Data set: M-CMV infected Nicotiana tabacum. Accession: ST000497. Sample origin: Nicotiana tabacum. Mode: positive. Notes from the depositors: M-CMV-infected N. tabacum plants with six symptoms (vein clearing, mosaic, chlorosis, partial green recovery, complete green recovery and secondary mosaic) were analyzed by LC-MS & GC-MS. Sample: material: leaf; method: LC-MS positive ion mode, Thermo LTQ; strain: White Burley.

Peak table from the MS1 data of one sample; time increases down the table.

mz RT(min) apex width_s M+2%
374.3 5.81 2.1e4 5 -
749.8 5.81 1.8e4 4 -
879.8 5.81 1.8e4 5 -
341.6 5.81 1.6e4 2 -
744.5 5.81 1.4e4 4 -
151.2 5.81 1.3e4 13 -
826.5 5.81 1.3e4 6 -
585.6 5.81 1.2e4 3 -
914.7 5.81 1.2e4 8 -
575.6 5.81 1.2e4 4 -
628.5 5.81 1.1e4 5 -
754.8 5.81 1.1e4 3 -
579.9 5.81 8.8e3 3 -
567.0 5.81 8.6e3 14 -
394.4 5.81 8.6e3 5 -
592.0 5.81 8.3e3 3 -
338.3 5.81 8.2e3 9 -
340.6 5.82 3.9e4 3 -
881.9 5.82 2.2e4 8 -
982.0 5.82 1.8e4 8 -
597.7 5.82 1.5e4 2 -
325.4 5.82 1.1e4 3 -
958.7 5.82 1.1e4 5 -
792.0 5.82 9.3e3 2 -
977.8 5.83 3.6e4 3 -
848.9 5.83 2.4e4 7 -
122.9 5.83 2.1e4 7 -
923.8 5.83 2.0e4 13 -
548.3 5.83 2.0e4 2 -
912.7 5.83 1.8e4 3 -
996.8 5.83 1.8e4 7 -
524.7 5.83 1.5e4 4 -
998.7 5.83 1.1e4 3 -
914.0 5.84 2.2e4 4 -
286.5 5.84 1.0e4 16 -
284.4 5.84 9.7e3 2 -
625.6 5.84 8.3e3 4 -
937.5 5.84 3.3e4 6 -
766.0 5.84 3.2e4 4 -
846.5 5.84 2.5e4 5 -
840.7 5.84 1.8e4 7 -
987.5 5.84 1.1e4 10 -
972.0 5.84 9.2e3 4 -
95.5 5.85 1.6e4 4 -
729.7 5.85 9.1e3 5 -
228.3 5.86 4.2e4 2 -
360.3 5.86 2.9e4 3 -
764.9 5.86 2.4e4 4 -
408.3 5.86 2.1e4 2 -
952.9 5.86 1.8e4 6 -
996.0 5.86 1.2e4 7 -
244.2 5.86 1.1e4 3 -
365.5 5.86 1.1e4 4 -
774.9 5.86 2.2e4 3 -
430.7 5.86 1.5e4 5 -
833.9 5.86 1.3e4 4 -
440.3 5.86 1.2e4 3 -
879.2 5.86 1.0e4 5 -
963.8 5.86 8.5e3 4 -
988.8 5.86 8.4e3 3 -
714.5 5.87 4.2e4 3 -
366.6 5.87 3.1e4 3 -
429.5 5.87 2.9e4 4 -
742.6 5.87 2.4e4 5 -
827.7 5.87 1.7e4 4 -
823.6 5.87 1.5e4 8 -
809.4 5.87 1.4e4 4 -
388.5 5.87 1.3e4 6 -
869.9 5.87 1.3e4 9 -
469.6 5.87 1.1e4 3 -
230.3 5.87 8.5e3 14 -
975.1 5.87 8.5e3 3 -
951.8 5.88 3.1e4 4 -
322.5 5.88 3.1e4 2 -
786.8 5.88 1.9e4 4 -
901.8 5.88 1.8e4 11 -
518.4 5.88 1.6e4 1 -
828.7 5.88 1.6e4 5 -
122.2 5.88 1.4e4 11 -
736.8 5.88 1.1e4 5 -
953.8 5.88 9.9e3 10 -
998.9 5.88 9.8e3 4 -
843.6 5.88 9.2e3 5 -
878.0 5.88 8.8e3 4 -
226.4 5.88 8.6e3 8 -
740.6 5.89 3.7e4 4 -
367.5 5.89 1.8e4 3 -
930.5 5.89 1.5e4 6 -
911.8 5.89 1.7e4 6 -
362.4 5.89 1.4e4 2 -
288.4 5.89 1.3e4 7 -
954.9 5.89 1.0e4 4 -
762.8 5.89 1.0e4 17 -
315.5 5.89 9.7e3 3 -
763.7 5.89 8.7e3 13 -
826.7 5.90 1.6e4 5 -
931.7 5.90 1.5e4 5 -
300.2 5.90 1.4e4 3 -
431.6 5.90 1.2e4 4 -
947.0 5.90 1.2e4 4 -
920.6 5.90 1.1e4 4 -
359.9 5.90 9.6e3 4 -
966.2 5.90 9.3e3 4 -
868.7 5.90 8.3e3 8 -
636.5 5.91 2.9e4 7 -
641.8 5.91 2.9e4 4 -
834.6 5.91 2.1e4 4 -
893.1 5.91 2.1e4 4 -
935.0 5.91 1.3e4 5 -
471.6 5.91 1.2e4 2 -
707.9 5.91 1.1e4 3 -
983.7 5.91 1.0e4 8 -
432.5 5.91 9.9e3 4 -
639.6 5.91 9.8e3 6 -
647.4 5.91 9.2e3 4 -
363.2 5.91 8.7e3 7 -
619.5 5.91 8.3e3 5 -
637.6 5.92 2.4e4 4 -
844.3 5.92 9.3e3 5 -
549.6 5.92 9.0e3 6 -
667.9 5.92 8.9e3 4 -
892.6 5.92 8.5e3 4 -
550.9 5.92 5.0e4 2 -
567.6 5.92 3.6e4 3 -
159.0 5.92 3.3e4 36 -
598.8 5.92 2.7e4 2 -
849.7 5.92 1.9e4 5 -
850.8 5.92 1.8e4 2 -
437.5 5.92 1.0e4 6 -
964.7 5.92 9.9e3 8 -
634.8 5.92 8.6e3 6 -
901.1 5.92 8.3e3 4 -
653.6 5.93 3.5e4 2 23
929.6 5.93 1.6e4 10 -
979.8 5.93 1.2e4 4 -
833.5 5.93 1.2e4 3 -
581.7 5.93 1.2e4 4 -
759.8 5.93 1.2e4 6 -
933.8 5.93 1.1e4 4 -
948.3 5.93 9.9e3 7 -
638.5 5.94 1.9e4 5 -
907.0 5.95 1.5e4 6 -
991.0 5.95 8.8e3 4 -
929.0 5.95 8.3e3 8 -
705.9 5.95 2.4e4 6 -
834.2 5.95 2.2e4 5 -
685.0 5.95 1.2e4 6 -
645.8 5.95 1.0e4 4 -
157.2 5.95 1.0e4 5 -
970.8 5.95 8.5e3 6 -
312.2 5.95 8.3e3 2 -
903.8 5.96 4.6e4 4 -
967.9 5.96 3.7e4 4 -
815.8 5.96 2.6e4 3 -
908.8 5.96 2.6e4 3 -
834.8 5.96 2.5e4 2 -
789.0 5.96 2.3e4 3 -
303.6 5.96 2.3e4 4 -
754.6 5.96 2.2e4 8 -
879.9 5.96 1.9e4 4 -
836.7 5.96 1.9e4 5 -
764.1 5.96 1.9e4 3 -
862.8 5.96 1.8e4 18 -
933.1 5.96 1.8e4 4 -
975.8 5.96 1.7e4 5 -
929.9 5.96 1.6e4 3 -
623.7 5.96 1.5e4 4 -
857.7 5.96 1.4e4 2 -
628.6 5.96 1.3e4 5 -
957.7 5.96 1.3e4 6 -
611.4 5.96 1.2e4 4 -
926.7 5.96 1.2e4 4 -
583.7 5.96 1.1e4 7 -
191.2 5.96 1.1e4 11 -
602.0 5.96 1.1e4 3 -
379.3 5.96 1.1e4 5 -
946.6 5.96 1.1e4 3 -
819.8 5.96 1.0e4 8 -
694.0 5.96 9.9e3 5 -
375.4 5.96 9.5e3 3 -
876.8 5.96 9.4e3 9 -
832.6 5.96 9.4e3 6 -
753.6 5.96 8.9e3 6 -
980.5 5.96 8.8e3 3 -
317.3 5.96 8.8e3 5 -
740.8 5.96 8.4e3 2 -
306.4 5.97 3.6e4 2 -
376.3 5.97 3.1e4 3 -
381.5 5.97 2.8e4 2 -
369.4 5.97 2.7e4 3 -
906.6 5.97 2.2e4 6 -
817.5 5.97 2.1e4 2 -
579.7 5.97 1.6e4 4 -
660.6 5.97 1.6e4 3 -
764.6 5.97 1.5e4 3 -
898.8 5.97 1.4e4 3 -
965.8 5.97 1.4e4 3 -
722.6 5.97 1.4e4 3 -
951.5 5.97 1.3e4 2 -
877.7 5.97 1.3e4 3 -
755.4 5.97 1.1e4 5 -
978.7 5.97 1.1e4 8 -
947.6 5.97 1.1e4 3 -
846.9 5.97 1.0e4 7 -
854.0 5.97 9.9e3 4 -
982.7 5.97 9.6e3 2 -
897.8 5.97 8.9e3 12 -
397.6 5.97 8.8e3 2 -
896.5 5.97 8.2e3 4 -
748.0 5.97 8.2e3 5 -
789.9 5.98 3.1e4 3 -
667.7 5.98 1.8e4 2 -
768.0 5.98 1.6e4 4 -
921.8 5.98 1.6e4 3 -
884.8 5.98 1.1e4 3 -
283.3 5.98 9.0e3 3 -
956.1 5.98 3.2e4 3 -
688.7 5.98 2.3e4 2 -
536.1 5.98 1.2e4 3 -
858.6 5.98 1.1e4 5 -
338.3 5.98 1.1e4 4 -
335.5 5.98 1.0e4 5 -
554.4 5.98 9.6e3 3 -
246.2 5.98 9.3e3 5 -
130.1 5.98 8.9e3 7 -
241.2 5.98 8.4e3 16 -
865.4 5.99 3.9e4 5 -
867.4 5.99 9.8e3 2 -
765.9 5.99 8.5e3 4 -
956.6 6.00 2.8e4 5 -
683.5 6.00 1.4e4 7 -
774.8 6.00 9.7e3 2 -
926.2 6.00 8.5e3 2 -
310.5 6.00 3.3e4 2 -
691.7 6.00 1.1e4 3 -
327.3 6.00 1.1e4 5 -
371.3 6.02 2.0e4 2 -
592.5 6.02 1.3e4 5 -
387.6 6.02 1.1e4 3 -
890.0 6.02 9.5e3 4 -
746.0 6.02 8.9e3 14 -
232.2 6.02 8.2e3 2 -
696.7 6.02 2.2e4 3 -
844.5 6.02 1.1e4 4 -
670.6 6.02 1.1e4 3 -
642.6 6.02 8.8e3 2 -
449.2 6.03 4.3e4 2 -
341.5 6.03 4.3e4 2 -
713.8 6.03 2.9e4 3 -
736.2 6.03 2.6e4 3 -
342.5 6.03 2.5e4 2 -
658.5 6.03 2.1e4 3 -
787.9 6.03 1.6e4 3 -
769.9 6.04 3.6e4 6 -
591.5 6.04 3.1e4 3 -
658.0 6.04 2.6e4 3 -
949.7 6.04 1.6e4 5 -
417.3 6.04 1.3e4 3 -
443.6 6.04 1.3e4 3 -
444.3 6.04 1.2e4 3 -
733.6 6.04 1.1e4 2 -
927.7 6.04 1.1e4 6 -
930.5 6.04 1.1e4 3 -
158.4 6.04 9.9e3 5 -
411.5 6.05 1.5e4 6 -
324.4 6.05 1.5e4 3 -
399.6 6.05 1.3e4 3 -
216.4 6.05 1.2e4 5 -
281.3 6.05 1.0e4 3 -
883.7 6.05 2.3e4 4 -
932.7 6.05 2.0e4 4 -
852.8 6.05 1.3e4 6 -
843.6 6.05 1.3e4 11 -
149.0 6.05 1.2e4 9 -
837.5 6.05 1.2e4 7 -
602.5 6.06 2.2e4 3 -
303.4 6.06 1.8e4 3 -
824.6 6.06 1.6e4 2 -
830.3 6.06 9.0e3 3 -
869.3 6.07 2.1e4 4 -
833.8 6.07 1.9e4 3 -
124.1 6.07 1.7e4 3 -
720.0 6.07 1.6e4 3 -
164.3 6.07 1.6e4 3 -
971.9 6.07 1.2e4 7 -
868.1 6.07 1.1e4 4 -
995.2 6.07 1.1e4 3 -
237.3 6.07 1.0e4 3 -
730.8 6.07 8.6e3 4 -
427.7 6.07 8.4e3 4 -
336.5 6.07 4.3e4 2 -
907.8 6.07 4.2e4 5 -
617.7 6.07 3.8e4 4 -
702.5 6.07 3.5e4 5 -
886.7 6.07 3.2e4 17 -
358.5 6.07 2.5e4 2 -
864.7 6.07 2.3e4 2 -
826.5 6.07 2.2e4 3 -
832.1 6.07 2.0e4 6 -
984.2 6.07 1.9e4 7 -
337.5 6.07 1.7e4 3 -
893.7 6.07 1.7e4 6 -
617.0 6.07 1.6e4 1 -
845.5 6.07 1.6e4 4 -
944.9 6.07 1.6e4 3 -
955.6 6.07 1.6e4 4 -
851.0 6.07 1.5e4 3 -
217.0 6.07 1.5e4 3 -
978.8 6.07 1.4e4 3 -
807.5 6.07 1.4e4 4 -
921.3 6.07 1.3e4 6 -
946.8 6.07 1.1e4 3 -
727.7 6.07 1.1e4 3 -
577.9 6.07 9.8e3 3 -
973.5 6.07 9.7e3 4 -
611.4 6.07 9.7e3 1 -
999.7 6.07 9.7e3 2 -
224.0 6.07 9.6e3 6 -
585.7 6.07 9.2e3 2 -
215.2 6.07 8.7e3 3 -
114.1 6.07 8.6e3 5 -
584.4 6.07 8.5e3 4 -
719.3 6.07 8.2e3 5 -
850.2 6.08 3.2e4 4 -
639.7 6.08 2.8e4 2 -
862.0 6.08 2.6e4 3 -
721.9 6.08 2.5e4 4 -
820.7 6.08 2.4e4 4 -
952.0 6.08 2.3e4 3 -
760.2 6.08 2.2e4 3 -
661.8 6.08 2.2e4 3 -
656.6 6.08 2.2e4 5 -
763.7 6.08 2.2e4 3 -
200.4 6.08 2.1e4 6 -
766.8 6.08 2.1e4 4 -
747.9 6.08 2.1e4 4 -
979.8 6.08 2.0e4 4 -
975.4 6.08 2.0e4 2 -
684.4 6.08 2.0e4 3 -
983.7 6.08 1.9e4 3 -
822.8 6.08 1.9e4 5 -
859.7 6.08 1.9e4 3 -
707.8 6.08 1.9e4 2 -
206.1 6.08 1.9e4 2 -
636.7 6.08 1.6e4 5 -
938.8 6.08 1.5e4 5 -
765.9 6.08 1.5e4 3 -
853.9 6.08 1.4e4 2 -
957.4 6.08 1.4e4 2 -
897.8 6.08 1.4e4 3 -
682.8 6.08 1.3e4 5 -
374.6 6.08 1.3e4 4 -
761.8 6.08 1.2e4 3 -
838.8 6.08 1.2e4 5 -
660.7 6.08 1.2e4 3 -
646.4 6.08 1.2e4 4 -
637.8 6.08 1.2e4 3 -
686.4 6.08 1.1e4 4 -
912.2 6.08 1.1e4 3 -
994.7 6.08 1.1e4 3 -
462.4 6.08 1.0e4 2 -
756.8 6.08 1.0e4 5 -
650.7 6.08 9.2e3 3 -
729.7 6.08 8.8e3 3 -
989.9 6.08 8.3e3 3 -
818.1 6.09 4.9e4 3 -
929.8 6.09 4.8e4 2 -
210.2 6.09 3.6e4 3 -
209.2 6.09 3.3e4 3 -
932.2 6.09 3.2e4 2 -
847.8 6.09 3.2e4 2 -
792.8 6.09 3.1e4 3 -
836.8 6.09 3.1e4 4 -
854.7 6.09 3.1e4 1 -
742.5 6.09 3.0e4 5 -
619.8 6.09 2.8e4 5 -
863.0 6.09 2.7e4 5 -
863.8 6.09 2.6e4 4 -
883.0 6.09 2.5e4 2 -
952.9 6.09 2.3e4 2 -
951.7 6.09 2.3e4 4 -
641.7 6.09 2.1e4 3 -
917.7 6.09 2.0e4 9 -
782.0 6.09 2.0e4 5 -
830.8 6.09 2.0e4 2 -
885.1 6.09 2.0e4 2 -
640.7 6.09 1.9e4 4 -
615.6 6.09 1.8e4 2 -
892.5 6.09 1.7e4 4 -
655.7 6.09 1.6e4 4 -
208.2 6.09 1.5e4 3 -
698.9 6.09 1.5e4 4 -
870.7 6.09 1.5e4 5 -
998.2 6.09 1.4e4 4 -
353.5 6.09 1.2e4 6 -
369.6 6.09 1.2e4 4 -
605.6 6.09 1.1e4 5 -
690.6 6.09 1.0e4 3 -
774.6 6.09 1.0e4 4 -
692.8 6.09 1.0e4 3 -
